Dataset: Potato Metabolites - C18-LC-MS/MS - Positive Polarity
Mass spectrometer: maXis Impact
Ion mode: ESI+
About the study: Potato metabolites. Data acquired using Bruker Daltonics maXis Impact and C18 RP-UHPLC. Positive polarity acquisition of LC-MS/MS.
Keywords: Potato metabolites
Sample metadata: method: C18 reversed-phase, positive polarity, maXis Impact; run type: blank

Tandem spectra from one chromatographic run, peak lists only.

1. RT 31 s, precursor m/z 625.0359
289.942	2
331.954	2
393.971	5
413.978	3
415.975	3
455.985	4
475.995	4
477.989	8
478.992	2
540.005	16
541.009	4
558.016	6
622.028	100
623.031	37

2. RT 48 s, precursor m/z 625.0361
289.943	3
331.953	3
393.970	5
413.977	3
415.971	3
455.985	3
475.992	4
477.990	7
540.005	15
541.010	4
558.014	6
622.029	100
623.031	38

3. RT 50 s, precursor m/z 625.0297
289.944	2
331.953	3
393.969	5
413.976	4
415.970	3
455.987	6
475.991	5
477.989	6
478.989	2
540.005	16
541.008	6
558.016	6
622.029	100
623.030	36

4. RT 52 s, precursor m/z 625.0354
125.992	2
289.942	3
331.953	3
351.957	3
393.971	5
413.975	3
455.987	4
475.993	5
477.989	7
540.004	15
541.007	5
558.015	5
622.029	100
623.031	35

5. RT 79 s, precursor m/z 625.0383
287.945	2
331.954	3
351.959	2
393.970	4
413.976	3
415.972	3
455.985	3
475.993	4
477.989	8
478.985	2
540.006	16
541.007	4
558.016	7
622.027	100
623.031	36

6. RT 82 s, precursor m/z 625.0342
289.944	2
331.954	3
393.971	5
413.975	4
415.972	3
455.987	3
475.992	4
477.989	7
540.004	16
541.012	5
558.014	5
622.028	100
623.031	38

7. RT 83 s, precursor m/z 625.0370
331.953	3
393.969	5
413.978	3
415.972	4
455.985	4
475.992	4
477.990	7
540.006	16
541.008	5
558.015	7
622.028	100
623.030	37

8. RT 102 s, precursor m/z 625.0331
289.946	2
331.954	3
393.970	5
413.975	4
415.971	2
455.987	4
475.994	3
477.989	5
540.004	18
541.011	4
558.016	8
622.029	100
623.031	35

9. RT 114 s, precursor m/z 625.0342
289.944	2
393.970	5
413.976	3
415.971	3
455.987	3
475.993	4
477.988	7
540.005	16
541.008	3
558.016	5
622.028	100
623.031	36

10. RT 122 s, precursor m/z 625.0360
289.943	3
331.954	4
351.960	2
393.970	6
413.977	3
415.975	3
455.987	5
475.992	6
477.988	7
478.987	2
540.005	16
541.009	3
558.014	6
622.029	100
623.031	36

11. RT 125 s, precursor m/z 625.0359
331.953	3
393.971	5
413.974	3
415.972	3
455.984	4
457.984	2
475.994	4
477.988	6
540.005	18
541.006	4
558.015	5
622.029	100
623.029	40

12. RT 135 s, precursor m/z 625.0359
331.953	2
393.968	3
413.977	3
455.986	3
475.994	4
477.990	6
540.005	16
541.008	4
558.015	4
559.017	2
622.028	100
623.031	33

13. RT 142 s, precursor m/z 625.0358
331.951	2
351.957	2
393.970	5
415.971	2
455.986	3
475.993	4
477.989	8
478.989	3
540.006	15
541.008	4
558.013	8
622.029	100
623.030	35

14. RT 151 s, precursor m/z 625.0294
331.955	3
393.968	4
413.975	3
415.973	3
455.987	4
457.983	2
475.994	4
477.988	6
540.004	17
541.009	4
558.017	6
622.028	100
623.031	36

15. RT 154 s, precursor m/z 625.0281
331.951	2
393.968	4
413.977	3
415.972	3
455.984	4
457.983	2
475.993	5
477.988	8
540.004	17
541.009	4
558.018	6
622.028	100
623.030	39

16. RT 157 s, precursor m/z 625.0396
331.953	5
351.956	2
393.970	5
413.978	3
415.971	4
455.988	3
475.992	5
477.988	9
540.006	18
541.008	5
558.014	6
559.019	2
622.029	100
623.031	37

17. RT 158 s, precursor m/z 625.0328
269.936	2
331.955	3
393.968	6
413.977	4
415.971	2
455.986	6
475.992	4
477.989	8
540.005	17
541.008	5
558.016	5
559.017	2
622.029	100
623.031	34

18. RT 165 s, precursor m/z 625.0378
393.970	3
413.977	2
415.971	3
455.986	4
475.992	4
477.990	7
540.007	16
541.008	5
558.015	7
622.028	100
623.030	35

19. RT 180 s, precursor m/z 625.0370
351.961	2
393.971	4
413.975	3
415.970	4
455.986	4
475.991	6
477.989	6
540.006	15
541.007	5
558.015	5
622.028	100
623.030	37

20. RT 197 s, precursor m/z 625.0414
331.955	3
351.961	3
393.972	6
413.976	3
455.987	4
475.992	4
477.990	8
540.006	18
541.011	4
558.016	7
622.029	100
623.031	39

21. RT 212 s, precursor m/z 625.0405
289.944	2
331.954	3
393.970	5
413.975	3
415.971	3
455.985	3
475.994	5
477.990	7
478.983	2
540.006	17
541.006	5
558.016	5
622.029	100
623.032	36

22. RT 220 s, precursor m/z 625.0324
331.950	3
351.962	2
393.971	4
413.976	3
415.973	3
455.984	4
457.984	3
475.993	4
477.989	7
540.004	14
541.009	5
558.015	5
622.027	100
623.031	37

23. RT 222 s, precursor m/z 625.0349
331.955	3
351.960	3
393.973	4
413.978	3
415.974	2
455.988	3
475.994	4
477.988	7
540.005	17
541.006	3
558.014	6
622.028	100
623.032	38

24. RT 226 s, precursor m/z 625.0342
289.944	2
331.951	3
351.961	2
393.969	6
395.965	2
413.976	4
415.971	4
455.986	4
475.994	5
477.990	7
540.006	21
541.008	4
558.015	6
622.029	100
623.031	38

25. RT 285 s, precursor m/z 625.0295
289.944	2
331.954	4
353.956	2
393.968	6
413.973	3
415.972	5
455.987	4
475.992	6
477.989	7
540.005	16
541.010	6
558.017	6
622.028	100
623.031	40

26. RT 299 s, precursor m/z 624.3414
289.943	2
331.955	4
393.970	4
413.974	3
415.970	3
455.989	4
475.991	4
477.988	7
540.005	16
541.007	2
558.016	6
622.029	100

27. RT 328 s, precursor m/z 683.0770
87.065	11
111.082	12
129.103	10
156.941	9
168.074	9
173.133	9
180.073	10
214.126	10
270.011	8
270.132	9
280.098	8
365.013	8
395.245	9
434.966	9
520.603	9
596.944	9
602.033	9
622.027	100
623.035	23
626.592	9
631.140	9
676.328	9

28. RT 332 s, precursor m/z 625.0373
167.999	2
331.953	3
393.970	4
413.975	3
415.974	2
455.986	3
475.996	6
477.988	7
540.005	14
541.007	4
558.019	5
559.013	2
622.028	100
623.032	36

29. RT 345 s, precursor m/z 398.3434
98.961	7
115.960	15
117.957	11
129.990	7
131.972	7
133.972	8
159.982	9
161.012	7
182.973	7
186.967	7
187.942	7
204.971	7
205.989	8
206.009	8
211.019	8
232.940	7
242.923	7
255.026	8
280.184	8
328.936	8
329.977	9
398.340	100

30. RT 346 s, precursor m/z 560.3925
84.078	8
111.046	13
113.088	7
132.988	10
136.077	11
156.943	8
211.117	8
215.120	11
252.097	7
272.953	8
287.940	8
311.149	8
320.969	6
341.918	7
364.079	7
389.860	6
397.224	8
402.280	7
425.157	8
498.269	8
553.799	10
560.392	100

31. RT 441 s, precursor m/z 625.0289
331.954	2
393.967	4
413.975	4
415.970	3
455.984	4
475.993	4
477.987	6
540.007	15
541.007	5
558.016	6
622.029	100
623.032	34

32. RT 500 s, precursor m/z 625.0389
331.955	3
351.959	3
393.971	4
413.976	3
415.973	4
455.984	3
475.992	6
477.988	7
540.007	13
541.005	4
558.012	3
559.028	2
622.030	100
623.033	38

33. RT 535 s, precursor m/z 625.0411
289.944	2
331.951	4
333.950	2
393.971	5
413.973	3
415.976	3
455.987	5
475.995	4
477.988	8
478.992	2
540.006	16
541.009	8
558.016	8
559.021	2
622.029	100
623.031	40

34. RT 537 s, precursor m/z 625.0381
245.936	2
290.930	2
309.954	2
329.955	2
331.952	6
351.953	3
393.972	5
413.976	4
415.974	2
455.986	5
475.991	4
477.991	5
540.004	19
541.009	6
558.017	7
622.028	100
623.031	42

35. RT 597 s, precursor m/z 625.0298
125.991	3
269.937	2
289.940	2
331.955	3
332.946	2
351.961	2
393.970	5
413.978	2
415.969	4
455.985	5
457.986	2
475.991	6
477.985	8
540.004	16
541.007	5
558.016	6
622.029	100
623.031	33

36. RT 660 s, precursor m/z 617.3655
168.003	40
202.084	35
209.871	35
229.933	33
261.048	35
262.256	31
265.949	36
269.995	35
289.946	34
303.984	31
309.958	31
311.939	37
329.980	47
331.949	31
396.764	31
415.974	32
455.984	36
475.996	40
477.132	35
477.984	91
540.002	100
610.242	36

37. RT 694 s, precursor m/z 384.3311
97.061	11
115.965	11
130.046	8
152.111	9
156.006	10
162.979	10
165.990	13
244.944	13
267.973	8
275.092	8
285.102	8
288.135	8
326.072	9
326.805	8
340.266	8
382.337	5
384.328	100

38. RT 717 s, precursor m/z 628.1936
149.047	10
207.032	16
223.064	84
224.063	15
225.043	32
227.036	10
266.999	30
281.051	28
285.010	47
299.060	39
300.065	14
339.034	11
341.022	22
342.022	13
355.067	100
356.069	26
357.064	28
359.031	29
360.033	18
361.025	10
371.099	27
372.105	15

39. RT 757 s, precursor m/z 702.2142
149.044	34
207.030	18
223.065	100
224.066	25
225.043	21
267.002	21
281.052	27
282.055	28
285.014	18
286.011	25
299.060	43
300.058	21
341.018	42
355.071	100
356.071	45
357.069	34
359.030	42
371.097	37
373.087	25
429.091	20
430.086	18
447.136	18

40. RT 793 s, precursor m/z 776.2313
86.098	13
149.042	29
223.064	32
224.083	17
225.037	18
268.004	15
281.051	21
285.012	13
297.079	19
299.062	42
342.023	17
355.072	100
356.068	13
357.070	42
359.029	42
360.021	18
371.100	46
372.101	16
373.102	14
429.090	33
430.088	35
431.079	14
